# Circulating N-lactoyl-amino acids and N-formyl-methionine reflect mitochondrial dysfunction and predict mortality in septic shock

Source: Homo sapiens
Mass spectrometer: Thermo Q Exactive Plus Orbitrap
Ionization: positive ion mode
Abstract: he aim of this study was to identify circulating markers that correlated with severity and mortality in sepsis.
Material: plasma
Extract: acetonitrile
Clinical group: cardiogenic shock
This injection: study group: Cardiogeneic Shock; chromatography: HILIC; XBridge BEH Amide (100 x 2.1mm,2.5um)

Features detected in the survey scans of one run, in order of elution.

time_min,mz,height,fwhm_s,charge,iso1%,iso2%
5.13,246.108,1.3e5,8,-,-,-
5.13,203.139,1.3e5,6,-,-,-
5.13,95.049,1.3e5,16,-,-,-
5.13,115.087,1.0e5,13,-,-,-
5.13,247.059,1.0e5,12,-,-,-
5.13,220.118,9.5e4,5,-,-,-
5.13,116.107,9.4e4,21,-,-,-
5.13,261.011,8.3e4,8,-,-,-
5.13,224.095,7.5e4,20,-,-,-
5.13,586.357,6.4e4,13,-,-,-
5.13,201.984,5.5e4,6,-,-,-
5.15,111.055,6.8e5,15,-,-,-
5.15,204.087,6.7e5,7,-,-,-
5.15,150.077,5.3e5,7,-,-,-
5.15,120.081,5.2e5,17,1,10,-
5.15,119.016,5.1e5,7,-,-,-
5.15,163.060,4.5e5,9,-,-,-
5.15,268.154,3.2e5,7,-,-,-
5.15,221.113,2.4e5,6,-,-,-
5.15,115.050,2.3e5,7,-,-,-
5.15,435.238,2.3e5,6,-,-,-
5.15,133.061,2.2e5,6,-,-,-
5.15,87.044,2.0e5,7,-,-,-
5.15,96.044,1.7e5,20,-,-,-
5.15,128.107,1.6e5,30,-,-,-
5.15,386.146,1.4e5,9,-,-,-
5.15,118.091,1.1e5,11,-,-,-
5.15,104.053,1.0e5,15,-,-,-
5.15,298.114,1.0e5,5,-,-,-
5.15,184.072,1.0e5,5,-,-,-
5.15,812.447,9.4e4,5,-,-,-
5.15,283.116,9.2e4,6,-,-,-
5.15,260.149,8.6e4,5,-,-,-
5.15,210.073,8.2e4,19,-,-,-
5.15,185.092,6.7e4,17,-,-,-
5.15,178.086,6.4e4,6,-,-,-
5.15,113.034,6.3e4,6,-,-,-
5.17,145.049,8.8e5,10,-,-,-
5.17,150.058,6.9e5,10,-,-,-
5.17,123.055,4.9e5,7,-,-,-
5.17,175.071,4.1e5,7,-,-,-
5.17,151.070,3.9e5,9,-,-,-
5.17,130.050,3.7e5,19,-,-,-
5.17,393.228,3.2e5,7,-,-,-
5.17,161.092,3.1e5,7,-,-,-
5.17,334.093,2.9e5,9,-,-,-
5.17,158.045,2.9e5,5,-,-,-
5.17,133.032,2.1e5,10,-,-,-
5.17,239.106,2.1e5,10,-,-,-
5.17,102.045,2.1e5,10,-,-,-
5.17,203.114,1.3e5,9,-,-,-
5.17,238.074,1.3e5,8,-,-,-
5.17,768.422,1.3e5,6,-,-,-
5.17,88.039,1.2e5,7,-,-,-
5.17,99.044,1.0e5,13,-,-,-
5.17,177.033,7.4e4,6,-,-,-
5.17,81.033,5.8e4,6,-,-,-
5.19,162.076,9.5e5,14,1,7,-
5.19,89.042,5.9e5,10,-,-,-
5.19,127.039,5.6e5,10,-,-,-
5.19,97.028,5.1e5,9,-,-,-
5.19,458.201,2.7e5,6,-,-,-
5.19,333.115,2.4e5,7,-,-,-
5.19,109.029,2.4e5,12,-,-,-
5.19,184.133,2.2e5,7,-,-,-
5.19,133.059,2.1e5,9,-,-,-
5.19,248.090,2.1e5,6,-,-,-
5.19,169.080,1.6e5,9,-,-,-
5.19,584.342,1.0e5,7,-,-,-
5.19,150.086,9.9e4,12,-,-,-
5.19,311.133,7.7e4,5,-,-,-
5.19,235.071,6.9e4,9,-,-,-
5.19,119.085,5.2e4,11,-,-,-
5.21,269.074,6.9e5,6,-,-,-
5.21,254.088,6.7e5,6,-,-,-
5.21,315.082,5.9e5,8,1,13,-
5.21,317.056,5.5e5,21,1,11,-
5.21,371.215,5.2e5,6,2,36,-
5.21,144.065,4.6e5,13,-,-,-
5.21,168.096,3.9e5,13,-,-,-
5.21,174.112,3.9e5,7,-,-,-
5.21,724.395,3.2e5,6,-,-,-
5.21,413.225,2.7e5,7,2,39,-
5.21,463.157,2.1e5,7,-,-,-
5.21,209.064,2.1e5,7,-,-,-
5.21,365.105,1.7e5,6,-,-,-
5.21,808.417,1.4e5,5,-,-,-
5.21,371.125,1.2e5,8,-,-,-
5.21,281.164,1.1e5,5,-,-,-
5.21,589.298,1.1e5,7,-,-,-
5.21,337.142,1.0e5,18,-,-,-
5.21,483.147,9.7e4,6,-,-,-
5.21,198.076,9.4e4,10,-,-,-
5.21,291.118,8.2e4,7,-,-,-
5.21,620.348,8.1e4,7,-,-,-
5.21,82.065,7.0e4,6,-,-,-
5.21,92.037,6.6e4,14,-,-,-
5.21,112.076,6.3e4,28,-,-,-
5.21,87.100,5.9e4,16,-,-,-
5.21,142.123,5.3e4,13,-,-,-
5.21,170.081,4.9e4,9,-,-,-
5.23,277.089,9.6e5,7,-,-,-
5.23,114.066,9.0e5,28,-,-,-
5.23,80.049,8.8e5,17,-,-,-
5.23,680.369,8.7e5,6,1,33,-
5.23,132.065,8.5e5,6,-,-,-
5.23,397.121,6.7e5,16,-,-,-
5.23,391.212,4.7e5,6,2,43,-
5.23,197.053,4.6e5,13,-,-,-
5.23,194.117,4.3e5,27,-,-,-
5.23,205.097,2.6e5,15,-,-,-
5.23,276.070,2.5e5,5,-,-,-
5.23,764.390,2.5e5,6,-,-,-
5.23,188.092,2.3e5,7,-,-,-
5.23,519.220,2.3e5,5,-,-,-
5.23,285.116,1.9e5,5,-,-,-
5.23,281.113,1.6e5,6,-,-,-
5.23,232.118,1.6e5,7,-,-,-
5.23,309.106,1.3e5,5,-,-,-
5.23,340.113,1.2e5,9,-,-,-
5.23,203.102,1.2e5,15,-,-,-
5.23,257.074,1.1e5,6,-,-,-
5.23,409.112,1.1e5,12,-,-,-
5.23,124.039,1.1e5,24,-,-,-
5.23,180.069,1.1e5,5,-,-,-
5.23,97.040,1.0e5,125,-,-,-
5.23,390.138,8.6e4,13,-,-,-
5.23,214.118,8.6e4,12,-,-,-
5.23,415.132,8.1e4,9,-,-,-
5.23,110.060,7.1e4,15,-,-,-
5.23,598.335,6.8e4,6,-,-,-
5.23,810.599,6.7e4,15,-,-,-
5.23,246.170,6.7e4,6,-,-,-
5.23,642.361,6.3e4,5,-,-,-
5.23,386.124,5.7e4,8,-,-,-
5.25,291.106,6.9e5,5,-,-,-
5.25,112.051,5.2e5,6,-,-,-
5.25,720.364,5.0e5,6,1,35,-
5.25,343.063,4.2e5,6,-,-,-
5.25,283.140,4.0e5,7,-,-,-
5.25,164.092,3.7e5,8,-,-,-
5.25,254.100,3.1e5,6,-,-,-
5.25,349.201,1.9e5,5,-,-,-
5.25,175.119,8.8e4,23,-,-,-
5.25,316.137,7.8e4,6,-,-,-
5.25,187.108,7.6e4,8,-,-,-
5.25,783.571,7.4e4,19,-,-,-
5.25,138.066,5.3e4,19,-,-,-
5.27,132.077,8.3e5,7,-,-,-
5.27,372.136,6.1e5,5,-,-,-
5.27,271.092,5.7e5,5,-,-,-
5.27,245.083,4.7e5,7,-,-,-
5.27,369.199,4.3e5,6,2,33,-
5.27,128.071,3.7e5,19,-,-,-
5.27,245.150,3.6e5,19,-,-,-
5.27,229.088,3.4e5,5,-,-,-
5.27,262.043,3.3e5,5,-,-,-
5.27,202.082,3.3e5,6,-,-,-
5.27,81.045,3.1e5,8,-,-,-
5.27,202.069,2.8e5,9,-,-,-
5.27,190.107,2.4e5,9,-,-,-
5.27,249.085,2.3e5,7,-,-,-
5.27,471.260,2.3e5,7,1,29,-
5.27,191.103,1.9e5,7,-,-,-
5.27,281.099,1.7e5,5,-,-,-
5.27,136.062,1.1e5,17,-,-,-
5.27,198.124,8.6e4,5,-,-,-
5.27,523.142,8.4e4,8,-,-,-
5.27,82.052,7.0e4,14,-,-,-
5.27,418.156,5.9e4,11,-,-,-
5.29,676.338,8.4e5,6,1,38,9
5.29,215.139,7.2e5,19,1,9,-
5.29,396.108,6.3e5,5,-,-,-
5.29,88.076,6.3e5,26,-,-,-
5.29,205.118,5.9e5,7,-,-,-
5.29,156.077,5.9e5,18,-,-,-
5.29,334.139,5.7e5,5,-,-,-
5.29,191.017,5.2e5,6,-,-,-
5.29,110.071,5.2e5,7,-,-,-
5.29,285.156,4.8e5,5,-,-,-
5.29,160.097,4.4e5,10,-,-,-
5.29,262.128,3.9e5,5,-,-,-
5.29,270.121,3.3e5,5,-,-,-
5.29,265.104,3.2e5,7,-,-,-
5.29,318.095,2.8e5,7,-,-,-
5.29,147.113,2.2e5,9,-,-,-
5.29,307.138,1.7e5,5,-,-,-
5.29,210.062,1.7e5,5,-,-,-
5.29,162.104,1.6e5,6,-,-,-
5.29,258.109,1.6e5,5,-,-,-
5.29,227.139,1.4e5,7,-,-,-
5.29,72.044,1.3e5,8,-,-,-
5.29,161.038,1.2e5,6,-,-,-
5.29,304.157,1.2e5,8,-,-,-
5.29,324.115,1.1e5,7,-,-,-
5.29,227.103,1.0e5,15,-,-,-
5.29,234.134,9.0e4,5,-,-,-
5.29,251.114,8.5e4,5,-,-,-
5.29,194.102,8.5e4,18,-,-,-
5.29,470.251,7.6e4,6,-,-,-
